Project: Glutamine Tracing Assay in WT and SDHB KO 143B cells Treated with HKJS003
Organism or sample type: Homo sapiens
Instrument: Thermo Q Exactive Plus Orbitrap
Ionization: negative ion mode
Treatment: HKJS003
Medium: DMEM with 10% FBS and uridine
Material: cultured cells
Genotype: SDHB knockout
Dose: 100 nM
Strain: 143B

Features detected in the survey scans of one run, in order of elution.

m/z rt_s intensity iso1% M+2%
162.078 99 5.0e4 - -
151.050 99 5.0e4 - -
164.082 99 5.0e4 - -
200.094 103 7.5e4 - -
158.071 103 5.7e4 - -
174.066 103 5.6e4 - -
135.030 105 5.8e4 - -
146.054 105 5.0e4 - -
793.504 112 4.3e5 47 -
817.504 112 2.2e5 56 -
791.488 112 2.0e5 45 -
841.503 112 1.5e5 52 -
843.518 112 1.2e5 - -
759.519 112 9.2e4 - -
743.488 112 8.6e4 - -
767.488 112 7.2e4 - -
805.503 112 6.6e4 - -
463.265 112 7.6e4 65 -
661.440 112 6.3e4 - -
771.519 113 3.8e5 53 -
795.519 113 3.0e5 51 -
719.488 113 2.1e5 69 -
769.504 113 1.8e5 51 -
797.534 113 1.7e5 56 -
332.676 113 1.0e5 - -
765.472 113 7.5e4 - -
845.534 113 6.4e4 - -
705.509 113 6.4e4 - -
755.545 113 5.6e4 - -
273.127 114 4.3e5 26 -
489.278 114 4.3e5 - -
417.211 114 1.8e5 38 -
325.167 114 1.0e5 - -
786.531 115 3.9e5 54 -
788.548 115 3.6e5 40 -
834.529 115 2.6e5 - -
836.545 115 2.5e5 53 -
835.535 115 2.4e5 - -
707.525 115 2.1e5 40 -
859.535 115 1.9e5 42 -
810.532 115 1.6e5 - -
758.500 115 1.5e5 - -
721.504 115 1.4e5 - -
808.515 115 1.2e5 - -
911.564 115 9.3e4 - -
417.769 115 8.9e4 - -
909.551 115 8.6e4 - -
832.514 115 8.4e4 - -
753.538 115 7.4e4 - -
449.250 115 6.3e4 33 -
339.183 115 6.3e4 - -
462.258 115 5.5e4 - -
337.206 115 3.5e5 - -
365.343 115 3.3e5 26 -
381.232 115 2.4e5 21 -
441.253 115 2.1e5 28 -
307.195 115 1.7e5 20 -
425.258 115 1.3e5 34 -
395.246 115 1.1e5 - -
367.358 115 1.1e5 33 -
351.221 115 1.1e5 - -
321.211 115 1.0e5 27 -
337.185 115 8.4e4 - -
328.184 115 8.2e4 - -
469.284 115 6.7e4 - -
679.494 115 5.2e4 42 -
259.111 115 5.1e4 - -
764.524 116 4.2e5 56 -
746.512 116 4.1e5 - -
760.516 116 3.4e5 41 43
861.551 116 3.3e5 63 -
279.164 116 2.9e5 12 -
766.538 116 2.7e5 45 -
311.295 116 2.2e5 23 -
857.520 116 2.2e5 66 -
833.519 116 2.1e5 - -
392.761 116 2.0e5 35 -
486.342 116 1.8e5 35 -
379.753 116 1.5e5 41 -
390.269 116 1.5e5 26 -
393.769 116 1.5e5 61 -
337.311 116 1.3e5 - -
490.282 116 1.2e5 - -
740.525 116 1.1e5 - -
339.327 116 1.1e5 28 -
881.520 116 9.4e4 - -
96.055 116 8.2e4 - -
812.549 116 8.2e4 - -
784.515 116 8.2e4 - -
160.051 116 8.0e4 - -
791.545 116 7.9e4 - -
378.746 116 6.3e4 - -
732.485 116 6.2e4 - -
283.138 116 5.3e4 - -
416.761 116 5.2e4 61 -
325.204 116 5.0e4 - -
388.253 117 4.4e5 28 6
397.227 117 4.1e5 23 -
421.227 117 2.6e5 23 -
418.280 117 1.6e5 25 -
275.169 117 1.3e5 - -
485.279 117 1.1e5 - -
434.237 117 6.8e4 - -
360.222 117 6.6e4 - -
404.761 117 6.1e4 - -
419.282 117 5.6e4 - -
356.263 117 5.4e4 - -
722.515 118 4.5e5 - -
82.028 118 4.4e5 - -
131.035 118 4.1e5 - -
309.280 118 3.6e5 20 -
136.051 118 2.2e5 - -
108.019 118 1.7e5 - -
76.003 118 1.7e5 - -
750.545 118 1.6e5 - -
138.066 118 1.6e5 - -
315.137 118 1.3e5 - -
144.056 118 1.2e5 - -
738.509 118 1.1e5 - -
321.174 118 9.3e4 - -
410.237 118 9.1e4 - -
250.145 118 8.8e4 - -
146.035 118 8.8e4 - -
152.046 118 8.7e4 - -
123.019 118 8.1e4 - -
303.200 118 6.6e4 - -
210.078 118 6.4e4 - -
333.280 118 6.4e4 - -
307.264 118 2.9e5 26 -
362.237 118 1.2e5 - -
386.237 118 1.0e5 37 -
297.280 118 8.9e4 24 -
293.143 118 8.6e4 - -
314.168 118 8.3e4 - -
655.422 118 8.2e4 36 -
355.196 118 5.1e4 - -
285.271 119 2.8e5 - -
283.111 119 2.7e5 16 -
892.572 119 2.6e5 55 -
742.541 119 2.4e5 - -
295.264 119 2.0e5 24 -
894.588 119 1.7e5 53 -
714.509 119 1.6e5 - -
299.149 119 1.5e5 - -
716.525 119 1.2e5 - -
297.047 119 6.5e4 - -
327.254 119 5.5e4 - -
350.216 119 1.6e5 - -
328.231 119 1.5e5 - -
327.233 119 1.4e5 - -
555.273 119 1.2e5 24 -
277.217 119 1.1e5 - -
283.277 119 5.7e4 - -
295.137 119 5.5e4 - -
299.159 119 5.4e4 - -
354.247 119 5.2e4 38 -
511.305 119 5.2e4 - -
842.557 121 3.4e5 59 -
536.506 121 3.1e5 38 -
509.289 121 3.1e5 28 -
866.556 121 2.6e5 50 -
271.228 121 2.3e5 - -
852.576 121 2.0e5 56 -
305.249 121 1.9e5 32 -
723.520 121 1.9e5 - -
251.096 121 1.6e5 - -
826.558 121 1.5e5 - -
534.490 121 1.5e5 49 -
840.540 121 1.3e5 52 -
249.078 121 1.2e5 40 -
831.596 121 1.2e5 - -
388.156 121 1.0e5 29 -
896.602 121 1.0e5 - -
880.607 121 8.9e4 - -
890.558 121 7.6e4 - -
331.264 121 6.2e4 - -
864.539 121 6.1e4 - -
293.249 121 6.1e4 - -
728.524 121 5.5e4 - -
343.322 121 3.2e5 - -
341.306 121 2.7e5 - -
297.244 121 2.3e5 - -
303.233 121 2.0e5 27 -
299.259 121 1.4e5 18 -
249.154 121 1.1e5 - -
483.274 121 1.0e5 29 -
695.466 121 6.7e4 - -
295.228 121 6.4e4 - -
508.474 121 6.4e4 28 -
599.501 121 6.4e4 - -
445.273 121 5.6e4 - -
295.070 121 5.0e4 - -
277.145 122 4.0e5 17 -
828.576 122 3.3e5 52 -
489.301 122 2.8e5 - -
239.238 122 2.7e5 18 -
870.587 122 2.7e5 46 -
790.523 122 2.5e5 - -
854.592 122 2.3e5 48 -
251.202 122 1.7e5 22 -
816.541 122 1.7e5 57 -
802.562 122 1.7e5 50 -
832.572 122 1.4e5 - -
856.607 122 1.1e5 66 -
491.318 122 9.5e4 - -
313.079 122 9.4e4 35 -
688.493 122 7.8e4 - -
153.991 122 7.7e4 - -
804.541 122 6.8e4 - -
329.249 122 6.8e4 - -
252.074 122 6.7e4 - -
285.223 122 5.8e4 - -
487.286 122 5.5e4 - -
165.077 122 5.4e4 - -
269.213 122 2.1e5 17 -
239.060 122 2.0e5 - -
698.485 122 8.2e4 - -
228.089 122 7.1e4 - -
265.254 122 6.8e4 - -
259.246 122 5.2e4 - -
804.577 123 3.6e5 - -
671.467 123 3.4e5 - -
248.582 123 2.8e5 - -
776.548 123 2.0e5 65 -
766.529 123 1.9e5 - -
806.556 123 1.4e5 - -
823.582 123 1.1e5 - -
223.028 123 1.1e5 - -
796.554 123 1.1e5 42 -
342.310 123 7.2e4 - -
336.328 123 6.4e4 - -
88.062 123 5.5e4 - -
236.096 124 3.3e5 10 9
631.472 124 8.4e4 - -
344.325 124 7.6e4 31 -
643.435 124 6.8e4 - -
258.153 124 6.3e4 - -
389.328 124 5.1e4 - -
315.291 125 4.7e5 24 -
645.451 125 2.8e5 38 19
830.593 125 2.5e5 - -
233.155 125 1.3e5 20 -
352.076 125 1.3e5 24 -
791.526 125 1.1e5 - -
490.306 125 1.0e5 - -
833.576 125 6.3e4 - -
758.571 125 5.1e4 - -
673.482 125 3.5e5 44 -
699.498 125 2.2e5 44 -
697.482 125 1.5e5 - -
244.138 125 1.4e5 - -
617.419 125 5.7e4 - -
353.049 126 4.6e5 23 -
778.561 126 4.2e5 47 -
269.140 126 3.2e5 15 -
824.584 126 1.2e5 49 -
743.544 126 1.2e5 - -
197.154 126 1.0e5 - -
752.547 126 9.3e4 - -
807.559 126 8.6e4 - -
207.139 126 7.9e4 - -
826.594 126 7.3e4 - -
91.176 126 6.8e4 - -
378.167 126 6.6e4 - -
730.540 126 6.0e4 - -
473.306 127 8.7e4 - -
528.274 127 8.3e4 28 -
429.080 128 4.3e5 26 -
805.581 128 2.1e5 - -
672.471 128 1.6e5 - -
219.175 128 1.3e5 - -
343.260 128 8.8e4 - -
211.134 128 8.1e4 - -
315.254 128 7.0e4 - -
401.088 128 5.3e4 - -
524.300 128 2.1e5 - -
658.491 128 5.7e4 - -
134.894 129 1.5e5 - -
234.064 129 5.6e4 - -
522.284 129 3.6e5 28 12
492.346 129 9.8e4 28 -
365.118 129 9.0e4 - -
417.338 129 7.2e4 32 -
675.487 129 6.6e4 - -
221.082 129 6.4e4 - -
621.305 129 5.7e4 - -
620.293 129 5.5e4 - -
761.547 131 1.4e5 45 -
744.556 131 1.1e5 - -
849.603 131 1.1e5 - -
808.600 131 9.1e4 - -
230.997 131 9.1e4 - -
188.111 131 7.5e4 - -
481.314 131 6.2e4 - -
525.303 131 6.2e4 - -
209.154 131 6.2e4 - -
167.057 131 5.9e4 - -
254.031 131 5.7e4 - -
464.315 131 1.9e5 - -
614.456 131 9.2e4 31 -
685.518 131 6.4e4 - -
477.344 131 6.0e4 26 -
462.300 131 5.5e4 - -
588.440 131 5.3e4 - -
597.305 132 4.0e5 29 -
832.608 132 1.6e5 - -
619.290 132 1.4e5 - -
735.531 132 1.2e5 - -
253.145 132 1.1e5 - -
500.279 132 9.8e4 29 -
795.553 132 9.6e4 - -
78.958 132 8.7e4 - -
236.078 132 8.3e4 - -
270.117 132 7.5e4 - -
172.142 132 7.3e4 - -
329.191 132 2.8e5 20 -
480.310 132 2.4e5 - -
659.503 132 9.5e4 - -
610.373 132 6.6e4 - -
494.252 132 5.1e4 - -
76.969 133 3.3e5 - -
478.294 133 2.8e5 28 -
270.026 133 1.6e5 - -
172.062 133 1.6e5 - -
173.082 133 1.2e5 - -
146.035 133 1.1e5 - -
210.078 133 1.1e5 - -
571.290 133 9.8e4 35 -
116.024 133 9.1e4 - -
780.574 133 8.8e4 - -
133.040 133 7.9e4 - -
834.585 133 6.4e4 - -
237.089 133 6.1e4 - -
119.060 133 5.8e4 - -
833.575 133 5.6e4 - -
586.364 133 5.5e4 - -
123.019 133 5.3e4 - -
239.105 133 5.2e4 - -
465.319 133 5.2e4 - -
436.284 134 2.3e5 24 -
498.290 134 1.1e5 35 -
628.326 134 6.5e4 30 -
642.488 134 5.2e4 56 -
165.040 135 3.9e5 - -
171.059 135 3.6e5 - -
193.048 135 2.7e5 - -
158.060 135 2.4e5 - -
570.379 135 2.4e5 - -
566.347 135 1.4e5 37 -
452.279 135 1.2e5 31 -
833.612 135 9.2e4 - -
83.273 135 7.5e4 - -
496.342 135 7.1e4 30 -
331.143 135 5.7e4 - -
616.472 135 2.9e5 43 -
494.326 135 2.6e5 - -
437.268 135 2.0e5 26 -
355.074 135 1.4e5 16 -
417.074 135 1.3e5 - -
604.326 135 1.1e5 34 -
433.017 135 8.9e4 23 -
419.258 135 7.8e4 - -
606.342 135 7.7e4 - -
423.289 135 6.9e4 - -
520.342 135 6.6e4 - -
435.252 136 4.6e5 22 -
568.363 136 2.8e5 28 -
114.037 136 1.5e5 - -
834.623 136 9.4e4 - -
144.110 136 8.4e4 - -
736.532 136 7.5e4 - -
526.316 136 7.1e4 - -
461.268 136 7.1e4 46 -
311.187 136 6.7e4 - -
169.123 136 6.1e4 - -
874.617 136 5.3e4 - -
580.326 137 9.8e4 27 -
571.382 137 8.4e4 39 -
657.487 137 8.1e4 - -
277.018 138 3.3e5 14 -
540.331 138 2.6e5 30 -
807.596 138 2.5e5 - -
765.572 138 1.3e5 - -
155.107 138 1.0e5 - -
570.343 138 7.6e4 - -
173.118 138 6.6e4 - -
139.975 138 6.5e4 - -
495.330 138 5.7e4 - -
526.352 138 5.7e4 - -
560.339 138 5.5e4 - -
115.075 139 3.4e5 - -
289.088 139 2.8e5 24 -
554.310 139 1.7e5 30 -
141.091 139 8.5e4 - -
421.273 139 6.8e4 - -
395.257 139 2.2e5 19 -
351.033 139 1.2e5 19 -
407.221 139 7.9e4 20 -
369.312 139 5.7e4 36 -
183.067 141 5.3e4 - -
